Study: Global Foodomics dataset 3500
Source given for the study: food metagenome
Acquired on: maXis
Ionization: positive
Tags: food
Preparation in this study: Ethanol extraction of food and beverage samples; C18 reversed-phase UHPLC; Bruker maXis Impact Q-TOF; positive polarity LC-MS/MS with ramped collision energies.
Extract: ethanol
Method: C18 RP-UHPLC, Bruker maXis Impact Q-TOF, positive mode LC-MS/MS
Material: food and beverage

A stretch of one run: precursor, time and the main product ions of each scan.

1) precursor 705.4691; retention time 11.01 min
203.0466 1000
117.0868 805
389.2439 680
621.3895 654
505.3137 652
679.4406 649
447.2807 626
665.4176 618
175.1279 591
681.4203 563
439.2612 530
409.2534 517
477.2845 473
563.3551 464
475.7882 459
157.1159 441
463.2792 399
388.2342 390

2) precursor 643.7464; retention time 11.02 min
643.7447 1000
447.2768 36
621.3925 29
433.2618 26
389.2393 26
505.3176 26
431.2641 24
460.2858 21
375.2197 21
491.2981 21
563.3559 20
402.2419 19
549.3402 19
409.2533 17
380.2314 16
607.3820 16
117.0873 14
460.7845 14

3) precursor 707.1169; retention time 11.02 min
707.1161 1000
175.1274 29
447.2742 29
505.3170 27
563.3513 25
468.2820 24
621.3951 22
438.2776 22
389.2363 21
439.2616 20
117.0867 20
679.4279 20
203.0460 19
409.2504 19
681.4143 17
555.3416 17
157.1169 17
467.2903 16

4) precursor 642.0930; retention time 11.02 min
638.6427 1000
447.2786 708
389.2349 694
639.1422 681
460.2842 622
433.2614 620
621.3941 584
638.8924 546
505.3165 544
607.3798 490
375.2207 436
117.0855 400
438.2695 400
639.3945 389
467.2893 385
563.3572 360
380.2293 349
489.2981 348

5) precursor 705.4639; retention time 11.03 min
447.2761 1000
117.0871 932
203.0441 766
679.4312 764
175.1266 695
497.2996 691
505.3170 660
468.2842 621
467.2909 603
439.2644 535
563.3519 531
681.4197 507
438.2721 478
446.2681 469
381.2215 464
157.1173 456
621.3938 455
526.3196 436

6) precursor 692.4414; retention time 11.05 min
692.4415 1000
679.4352 32
447.2751 31
389.2376 31
505.3178 28
621.3960 27
446.2687 23
438.2746 22
117.0856 21
203.0474 21
475.2876 20
388.2279 19
504.3057 17
446.7690 16
563.3534 16
175.1280 16
405.2319 16
186.1161 15

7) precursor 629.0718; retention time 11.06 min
629.0702 1000
438.2717 53
627.3884 50
621.3956 49
447.2751 49
563.3576 42
467.2913 39
117.0859 37
505.3154 36
389.2378 36
409.2515 30
496.3145 27
380.2310 25
313.1899 20
175.1257 19
525.3329 19
438.7776 18
564.3551 18

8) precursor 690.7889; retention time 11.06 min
447.2764 1000
117.0848 862
388.2297 840
438.2742 787
505.3148 737
467.2959 733
475.2905 697
389.2337 691
679.4274 682
521.3107 638
175.1261 636
621.3948 625
475.7903 588
496.3081 570
563.3597 562
203.0439 553
417.2454 513
651.4075 511

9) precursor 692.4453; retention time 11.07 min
692.4431 1000
447.2788 40
505.3197 29
117.0873 29
417.2518 27
389.2373 23
563.3578 23
475.2897 22
438.2771 22
679.4346 20
504.3120 20
621.3992 19
409.2543 18
637.3935 18
467.2931 17
405.2294 17
533.3284 17
409.7549 17

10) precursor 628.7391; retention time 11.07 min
628.7375 1000
447.2787 69
505.3173 43
621.3973 41
563.3524 40
438.2757 37
467.2918 36
389.2361 32
409.2541 31
496.3106 29
380.2341 24
438.7751 23
313.1872 23
371.2289 22
117.0872 22
622.4014 19
331.1970 18
175.1279 17

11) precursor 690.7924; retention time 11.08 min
505.3174 1000
117.0881 982
621.3978 838
389.2372 816
679.4414 756
405.2331 729
438.2715 712
446.2708 686
563.3567 646
447.2785 646
175.1267 632
475.2891 577
521.3082 561
533.3318 465
409.2548 460
463.2737 454
438.7767 448
417.7529 446

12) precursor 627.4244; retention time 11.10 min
563.3608 1000
447.2803 977
621.4031 872
505.3200 844
389.2382 791
624.0191 639
409.2547 636
467.2989 622
438.2774 600
380.2359 572
117.0874 561
409.7557 471
438.7782 452
496.3155 451
331.1993 419
622.4029 411
448.2873 367
371.2294 360

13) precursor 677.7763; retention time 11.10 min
677.7740 1000
675.1744 143
674.9213 139
675.4247 128
675.6741 94
675.9218 57
203.0476 47
651.4134 29
175.1293 29
453.2756 26
505.3184 26
419.2525 26
593.3738 25
621.4058 25
117.0877 25
395.2404 24
389.2456 23
424.2618 22

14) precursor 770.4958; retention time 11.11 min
770.4958 1000
447.2828 23
679.4365 22
175.1288 20
99.0777 18
505.3199 18
117.0890 18
592.3636 16
424.2599 16
115.0709 15
767.4808 14
157.1175 14
477.2881 14
534.3221 14
511.3170 14
563.3561 14
194.9995 13
233.1672 13

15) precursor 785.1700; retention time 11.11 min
785.1708 1000
447.2790 37
737.4825 30
498.2944 29
505.3156 27
563.3575 27
393.1970 26
440.2520 25
157.1162 24
389.2417 24
679.4435 24
585.3553 21
556.3380 19
527.3208 19
621.3982 19
723.4760 19
438.2780 18
680.4517 18

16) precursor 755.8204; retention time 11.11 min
755.8198 1000
707.1166 29
117.0882 24
133.0823 21
706.7943 20
453.2789 19
468.2816 18
504.3130 18
475.2936 18
446.2743 18
497.3026 17
419.2529 17
584.3653 16
439.2653 16
555.3463 16
454.2808 15
711.4385 15
184.0686 15

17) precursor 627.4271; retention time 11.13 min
447.2813 1000
621.4036 772
389.2419 744
505.3233 737
438.2782 634
563.3655 624
409.2555 497
467.3029 430
496.3154 419
624.0200 360
371.2326 355
117.0876 353
351.2148 343
175.1306 330
380.2375 329
525.3391 301
313.1917 277
622.4014 274

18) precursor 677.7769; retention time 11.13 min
677.7754 1000
675.1791 70
675.4272 63
674.9243 50
675.6769 34
447.2817 33
203.0480 30
453.2825 29
438.2790 28
389.2432 26
395.2398 26
505.3210 21
621.3998 21
117.0882 20
380.2363 20
563.3590 20
511.3219 19
593.3703 19

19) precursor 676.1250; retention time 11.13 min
621.4047 1000
361.2132 983
389.2444 966
505.3251 852
438.2790 839
447.2787 807
477.2943 780
424.2620 767
453.2835 755
409.2549 721
203.0486 716
117.0877 710
563.3645 704
467.2967 695
482.3021 655
175.1297 647
535.3373 636
419.2556 568

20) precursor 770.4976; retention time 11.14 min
770.4984 1000
505.3120 36
447.2762 28
563.3487 26
621.4012 26
157.1189 26
737.4841 24
679.4373 24
438.2790 22
175.1309 19
418.2465 18
133.0844 18
476.2831 18
389.2311 18
534.3278 18
454.2729 18
117.0876 16
87.0420 15

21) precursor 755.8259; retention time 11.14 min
755.8234 1000
117.0891 24
99.0786 22
133.0824 22
432.2579 19
389.2457 18
447.2817 17
454.2734 17
563.3604 17
711.9448 17
175.1307 16
711.4381 16
417.2520 16
711.7031 15
409.2524 15
541.3307 15
468.2787 15
453.2819 14

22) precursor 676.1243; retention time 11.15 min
447.2805 1000
651.4141 994
419.2524 970
424.2656 915
563.3611 859
409.2554 792
389.2386 789
505.3258 783
117.0887 729
593.3736 714
621.4048 710
482.3012 703
175.1304 645
438.2777 642
203.0462 614
361.2119 601
453.2794 573
371.2304 537

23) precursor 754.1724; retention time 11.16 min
438.2767 1000
117.0886 939
175.1306 814
447.2825 806
621.4025 792
711.6956 759
711.4343 753
512.3200 708
133.0819 655
737.4760 633
233.1686 630
425.2525 626
679.4474 598
526.3283 592
99.0770 567
570.3483 561
157.1184 559
482.3013 557

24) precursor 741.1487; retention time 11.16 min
741.1473 1000
599.4863 41
117.0885 30
600.4906 26
692.1123 25
692.7830 24
99.0781 23
453.2808 22
563.3608 22
447.2871 21
504.3141 20
395.2457 19
700.6963 19
461.2808 18
133.0839 17
482.3040 17
115.0729 17
424.2606 16

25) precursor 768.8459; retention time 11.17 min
447.2730 1000
679.4454 995
505.3113 883
621.3995 865
563.3528 859
117.0877 830
476.2868 779
737.4802 704
438.2755 691
175.1305 616
349.1770 550
534.3263 542
233.1675 482
389.2382 469
186.1189 447
592.3692 434
534.8289 430
409.2558 422

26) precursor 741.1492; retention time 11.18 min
741.1478 1000
599.4876 37
432.2560 28
117.0873 26
700.9408 23
447.2837 22
453.2838 22
723.4670 22
410.2480 21
490.3035 20
446.2781 18
563.3719 18
700.6865 18
115.0722 17
419.2496 17
133.0835 17
737.4813 17
665.4285 16

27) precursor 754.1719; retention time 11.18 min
175.1292 1000
711.4445 960
711.6987 952
117.0889 905
679.4474 887
737.4847 845
467.3026 791
563.3687 734
389.2438 722
447.2858 697
711.9469 690
438.2797 661
483.2899 657
512.3130 629
621.3987 599
99.0786 591
461.2825 577
454.2696 554

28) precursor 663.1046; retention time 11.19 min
663.1006 1000
505.3228 43
365.1001 43
117.0888 37
447.2835 32
460.2938 31
438.2729 31
491.3039 28
621.4040 27
409.2583 26
433.2690 26
563.3654 25
402.2517 23
467.2958 20
547.3569 20
203.0467 20
431.7782 19
622.4095 18

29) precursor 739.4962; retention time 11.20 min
599.4906 1000
700.6891 865
679.4444 727
621.4006 690
505.3234 663
233.1694 637
563.3634 612
175.1298 609
432.2584 604
737.4711 581
461.2773 576
496.3225 576
157.1196 559
725.4518 557
409.2539 554
389.2415 542
548.3442 500
606.3883 447

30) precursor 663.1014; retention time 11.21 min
663.1021 1000
447.2814 40
365.0991 35
621.3987 29
467.2981 28
402.2509 27
389.2408 27
518.3301 27
563.3615 27
380.2402 26
607.3871 25
117.0865 25
505.3244 25
460.2891 24
175.1294 24
431.2709 24
496.3201 23
409.2554 23

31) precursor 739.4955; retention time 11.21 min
599.4893 1000
447.2813 904
117.0881 899
432.2625 745
621.3997 739
403.2427 725
737.4901 680
519.3255 637
175.1282 620
374.2202 577
519.8201 560
461.2751 536
491.3062 514
461.7820 492
700.6892 482
525.3370 467
651.4138 467
549.3483 466

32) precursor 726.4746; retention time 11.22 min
726.4732 1000
722.9574 42
723.2053 37
689.6910 33
723.4630 29
453.2839 26
115.0735 22
468.2860 22
424.2639 21
722.7062 20
99.0774 20
447.2799 20
203.0497 19
438.2766 19
395.2477 19
477.2944 17
563.3613 17
621.4123 17

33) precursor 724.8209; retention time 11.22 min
722.7040 1000
722.9542 833
722.4492 793
723.2032 615
175.1292 279
439.2679 258
721.8132 241
409.2591 235
468.2914 229
453.2850 219
313.1941 209
721.4726 209
117.0899 207
504.3127 205
511.3234 205
438.7801 197
395.2475 195
424.2638 195

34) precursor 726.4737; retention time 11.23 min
726.4731 1000
117.0873 29
497.3083 22
723.2073 20
447.2840 19
439.2685 18
679.4501 17
722.9517 17
621.4021 17
505.3278 16
468.2951 16
380.2388 16
449.2627 16
678.1096 16
563.3655 15
526.3285 15
389.2411 15
489.3142 15

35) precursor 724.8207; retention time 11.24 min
722.7038 1000
722.9589 991
117.0881 928
722.4529 714
389.2419 710
723.2043 639
621.3954 572
447.2818 563
505.3253 556
175.1300 532
679.4429 503
497.3126 492
475.2974 486
439.2664 475
233.1676 470
410.2479 464
496.3182 460
526.3262 457

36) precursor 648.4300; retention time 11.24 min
648.4250 1000
389.2411 62
409.2553 62
621.4062 57
438.2783 53
447.2813 47
380.2372 45
563.3694 43
351.2176 42
505.3181 39
448.2867 36
496.8168 33
467.7988 32
117.0883 31
554.3563 31
467.3007 30
525.3364 28
496.3128 27

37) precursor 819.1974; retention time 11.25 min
819.1959 1000
117.0880 48
133.0827 40
770.8287 24
99.0782 21
157.1167 20
770.4952 20
175.1316 20
781.5146 19
233.1686 19
511.3335 15
740.8170 15
433.2550 15
505.3163 15
614.3779 15
665.4127 15
477.2938 14
349.1726 14

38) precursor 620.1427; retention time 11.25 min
539.9939 1000
620.1426 514
477.9778 314
558.0026 309
455.9780 203
475.9798 171
393.9630 145
415.9630 133
203.0460 119
351.9504 87
331.9442 82
540.9973 79
413.9657 73
291.9348 56
478.9704 56
559.0107 54
391.9674 52
289.9400 49

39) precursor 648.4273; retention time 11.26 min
648.4266 1000
389.2411 63
621.4038 52
505.3281 48
409.2612 46
438.2771 42
447.2766 42
467.2966 42
380.2362 34
496.3240 33
563.3697 30
351.2182 28
313.1915 27
117.0895 26
409.7595 24
380.7385 24
175.1331 22
186.1212 21

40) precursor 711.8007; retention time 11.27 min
711.7997 1000
447.2838 38
388.2317 35
679.4420 34
389.2430 33
475.2943 30
504.8122 28
175.1281 27
663.4344 26
563.3611 24
446.2774 24
663.1076 24
203.0504 21
621.4072 21
667.6722 21
417.2549 21
667.9252 20
505.3246 19

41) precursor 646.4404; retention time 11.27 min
505.3225 1000
447.2829 728
621.4070 625
438.2753 574
175.1299 553
563.3574 531
117.0868 514
380.2321 480
467.2894 480
351.2177 459
371.2373 456
313.1936 438
438.7770 410
642.8997 401
409.2599 395
467.7983 380
389.2440 350
409.7603 344

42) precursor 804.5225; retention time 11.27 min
804.5208 1000
755.8259 39
157.1185 28
756.4850 23
133.0830 22
99.0778 21
755.4764 21
117.0888 21
476.2967 20
87.0421 19
504.3138 18
756.1541 18
439.2695 18
512.3149 18
726.1450 17
511.3228 17
740.8180 16
424.7686 16

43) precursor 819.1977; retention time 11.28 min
819.1965 1000
117.0891 36
175.1305 24
607.3724 22
665.4135 21
469.2769 20
549.3288 20
723.4617 18
157.1178 17
621.4039 17
99.0786 17
679.4542 16
233.1712 16
526.3254 16
709.4600 16
389.2404 15
549.8295 15
737.4784 15

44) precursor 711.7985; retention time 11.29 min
711.7993 1000
446.2796 26
679.4434 26
417.2555 24
447.2840 22
504.3128 21
359.2121 21
475.2954 21
175.1285 21
389.2428 21
203.0494 21
533.3353 20
409.2592 20
621.4003 20
424.2637 19
667.4237 19
695.4397 18
505.3169 17

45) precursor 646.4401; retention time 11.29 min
447.2852 1000
389.2449 878
438.2776 718
505.3223 695
621.4080 644
409.2572 631
563.3636 584
467.3026 499
380.2351 455
496.3209 445
117.0881 390
438.7805 358
496.8193 344
371.2324 340
525.3408 314
186.1217 295
157.1031 292
175.1279 280

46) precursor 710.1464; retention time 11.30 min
409.2588 1000
505.3243 990
447.2875 971
389.2417 960
621.4053 956
117.0880 938
563.3635 936
679.4457 909
417.2558 857
438.2794 798
380.2365 781
496.3171 779
203.0488 776
175.1286 774
504.3205 764
475.2930 742
446.2745 725
663.0992 686

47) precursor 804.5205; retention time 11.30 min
804.5207 1000
439.2688 20
424.2629 20
737.4857 18
726.4722 16
621.4041 15
99.0778 15
117.0889 15
726.8073 15
755.4943 14
767.4964 13
679.4417 13
475.2994 13
585.3660 13
447.2786 13
741.1428 12
389.2294 12
157.1207 12

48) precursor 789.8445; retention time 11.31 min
789.8467 1000
741.4835 31
741.1483 28
740.8090 26
453.2849 21
117.0900 20
424.2643 20
157.1183 20
175.1287 19
695.4392 18
396.2309 18
711.8068 18
447.2687 17
593.3739 17
482.2995 17
679.4473 16
446.7817 16
461.2858 16

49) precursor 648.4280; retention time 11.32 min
648.4267 1000
447.2828 59
409.2583 47
621.4039 44
505.3263 44
389.2417 39
438.2796 38
563.3666 32
117.0884 31
496.3217 30
467.2974 28
380.2388 27
645.6609 26
645.4104 22
645.9077 21
351.2238 18
313.1929 18
380.7414 16

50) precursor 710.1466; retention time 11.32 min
504.3154 1000
447.2819 979
475.2915 971
679.4501 955
389.2425 928
467.2990 920
621.3987 899
409.2594 840
563.3643 840
463.2771 777
417.2567 774
475.7974 738
579.3565 639
117.0887 631
157.1179 606
446.2777 588
496.3170 565
438.2734 545

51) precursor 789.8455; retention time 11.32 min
789.8471 1000
475.2939 20
117.0894 19
424.2656 18
747.9745 17
99.0777 17
741.1486 16
490.2983 16
157.1189 15
482.2965 15
563.3480 14
726.4743 13
115.0735 13
439.2688 13
748.2267 13
635.4071 12
712.1345 12
374.2189 12

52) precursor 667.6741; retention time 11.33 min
667.6744 1000
664.1027 190
648.0923 189
648.4263 128
663.7697 81
664.4403 81
648.7552 76
664.1797 49
649.0927 42
203.0459 38
138.9004 37
490.3000 35
534.3216 31
664.9166 30
432.2632 30
664.7764 30
306.8175 29
599.3860 28

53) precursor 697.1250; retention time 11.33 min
697.1251 1000
656.6637 44
438.2759 39
389.2456 38
366.2220 36
467.2988 32
453.2804 32
563.3593 32
447.2847 31
678.6803 29
505.3192 28
621.4096 27
424.7658 27
395.2408 26
203.0464 26
117.0896 25
648.4216 25
409.7552 24

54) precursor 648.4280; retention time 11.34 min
648.4272 1000
645.6628 59
447.2858 41
645.4095 39
389.2441 39
467.3013 36
621.4095 35
645.9136 34
409.2572 34
505.3250 33
438.2760 33
563.3672 32
380.2368 28
646.1652 26
496.3177 22
409.7600 21
313.1937 20
467.8004 19

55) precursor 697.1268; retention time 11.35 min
697.1241 1000
482.3056 33
117.0889 30
679.4457 28
656.6643 27
424.2618 25
366.2219 25
505.3252 23
438.2753 23
409.2574 22
467.2964 21
563.3644 21
380.2372 20
389.2380 20
395.2464 20
511.3241 20
496.8172 19
648.4257 18

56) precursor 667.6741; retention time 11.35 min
667.6731 1000
648.0916 180
648.4266 174
664.1011 115
664.4388 92
648.7578 90
649.1021 64
133.0840 52
512.3055 44
490.3042 43
138.9057 34
520.3153 34
424.2618 34
483.2928 33
621.9998 32
439.2603 31
117.0866 30
203.0442 29

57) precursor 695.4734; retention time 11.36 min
453.2833 1000
175.1294 902
395.2399 746
447.2831 724
679.4473 706
563.3663 672
203.0489 626
496.3170 608
419.2519 581
621.4059 575
438.2793 572
482.3028 557
389.2428 546
395.7441 508
424.7679 497
467.2962 457
678.9327 450
648.0889 448

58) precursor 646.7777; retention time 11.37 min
447.2861 1000
438.2786 798
563.3677 734
409.2581 646
621.4024 644
505.3230 569
389.2454 458
467.2971 456
380.2368 452
496.3174 398
117.0885 389
438.7853 370
525.8442 336
175.1274 313
622.4170 308
313.1919 301
186.1188 292
351.2185 280

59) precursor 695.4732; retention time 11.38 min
175.1296 1000
679.4472 919
447.2822 883
453.2857 759
651.4225 740
563.3716 725
186.1205 623
419.2580 605
540.3401 588
389.2443 567
409.2650 567
482.3112 550
535.3328 537
511.3282 535
424.2626 522
438.2784 514
678.9298 501
477.2912 495

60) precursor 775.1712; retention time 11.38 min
775.1729 1000
737.2164 25
233.1705 20
157.1190 19
737.4749 19
175.1304 19
726.4678 18
512.3162 18
541.3380 16
117.0893 16
679.4413 16
417.2549 15
621.3993 14
511.3340 14
461.2770 14
497.3063 14
653.4034 14
483.2966 14

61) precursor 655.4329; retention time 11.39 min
653.1709 1000
359.2138 836
393.2025 804
653.4080 748
505.3164 715
133.0825 673
653.7629 659
549.3417 580
637.4035 565
203.0481 528
563.3673 523
460.2969 486
476.2869 477
504.3128 477
607.3871 477
117.0878 467
621.3973 467
410.2510 463

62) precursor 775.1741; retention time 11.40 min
775.1724 1000
737.4816 32
117.0890 27
483.2940 23
115.0736 20
99.0795 19
563.3682 18
157.1199 18
679.4525 17
621.4055 17
446.2728 16
570.3544 14
505.3243 14
173.0949 14
454.2740 14
203.0459 13
380.2400 13
737.2257 13

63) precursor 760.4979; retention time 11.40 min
760.4976 1000
711.8008 33
758.9818 23
504.3192 22
417.2597 20
709.4569 20
533.3367 19
117.0895 19
133.0820 18
424.2609 18
431.2741 18
177.1126 18
438.2834 17
711.4672 17
519.3177 16
475.8020 16
99.0788 16
175.1286 16

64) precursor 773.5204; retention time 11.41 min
117.0884 1000
425.2534 876
621.4058 836
409.2614 796
396.2309 775
541.3331 713
770.4943 713
737.4799 705
679.4479 687
505.3275 665
563.3629 662
175.1294 651
512.3164 641
157.1214 638
447.2808 630
512.8148 625
439.2754 617
133.0831 598

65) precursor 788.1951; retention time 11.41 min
505.3192 1000
621.3936 919
447.2750 627
563.3548 545
679.4477 535
389.2386 525
785.5190 499
737.4857 485
438.2754 479
639.3776 439
175.1306 438
784.8308 438
418.2391 417
785.1817 410
117.0882 407
592.8701 403
476.2919 400
784.5282 391

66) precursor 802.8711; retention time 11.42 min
745.8229 1000
527.3231 796
799.5130 756
447.2802 704
117.0886 684
563.3571 661
411.2391 646
585.3552 633
175.1304 618
745.4893 568
679.4507 558
505.3228 542
760.4981 542
166.0899 533
621.4075 528
799.1683 522
469.2733 518
498.2992 510

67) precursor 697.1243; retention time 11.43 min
697.1251 1000
453.2848 30
424.2640 28
447.2836 26
438.2797 26
482.3060 23
395.2446 21
409.2585 20
496.3177 19
651.4106 19
380.2382 17
419.2561 17
621.4017 16
679.4500 16
117.0883 15
511.3237 15
505.3244 15
467.3017 14

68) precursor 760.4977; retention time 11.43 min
760.4968 1000
403.2402 26
548.3420 23
621.4102 20
117.0893 20
711.4625 19
184.0721 17
475.2972 17
438.2718 17
679.4444 17
446.2793 16
389.2488 16
715.4562 15
115.0722 15
491.3074 15
157.1192 15
409.7634 15
461.2804 15

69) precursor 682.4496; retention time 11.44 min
682.4494 1000
678.9305 116
203.0487 97
679.4359 68
679.1855 64
431.2679 40
282.2767 35
447.2853 31
489.3123 30
621.4101 30
389.2422 30
99.0786 27
175.1287 27
433.2661 24
666.6451 24
402.2464 23
438.2715 22
373.2345 21

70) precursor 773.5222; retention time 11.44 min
117.0882 1000
512.3194 681
396.2337 559
505.3194 550
770.4816 541
621.4052 530
438.2837 510
447.2868 496
425.2574 467
706.6168 458
541.3355 453
711.4340 449
389.2462 429
737.4782 420
679.4451 404
409.2531 385
175.1287 379
769.4811 379

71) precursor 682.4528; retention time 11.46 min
682.4494 1000
678.9310 74
203.0484 66
679.1849 58
679.4414 55
438.2780 35
666.6267 35
665.4277 28
621.4030 26
447.2867 25
117.0888 25
282.2760 25
460.2933 24
375.2289 23
431.2753 22
563.3611 22
505.3282 22
433.2704 22

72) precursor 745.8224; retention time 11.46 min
745.8215 1000
621.4052 25
439.2657 25
696.7903 24
704.1984 23
697.7934 23
697.4587 21
697.1312 20
703.9456 20
726.4662 20
438.2825 20
704.9581 20
117.0897 19
504.3147 19
447.2824 19
723.4674 18
497.3181 17
709.4597 17

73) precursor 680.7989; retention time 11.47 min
678.6819 1000
678.9292 894
678.4299 830
679.1786 582
203.0493 444
447.2843 231
431.2719 222
563.3588 219
549.3457 193
438.2803 191
351.2190 190
282.2735 183
665.4305 180
380.2416 167
409.2584 167
460.2909 156
117.0870 155
373.2282 155

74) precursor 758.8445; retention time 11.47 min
715.2016 1000
715.4610 770
175.1301 697
461.2794 691
117.0891 634
519.3209 632
737.4857 577
438.2809 569
577.3632 558
432.2640 554
447.2787 552
715.7050 552
548.3389 512
389.2423 505
380.2387 484
467.2987 480
723.4658 446
725.4492 440
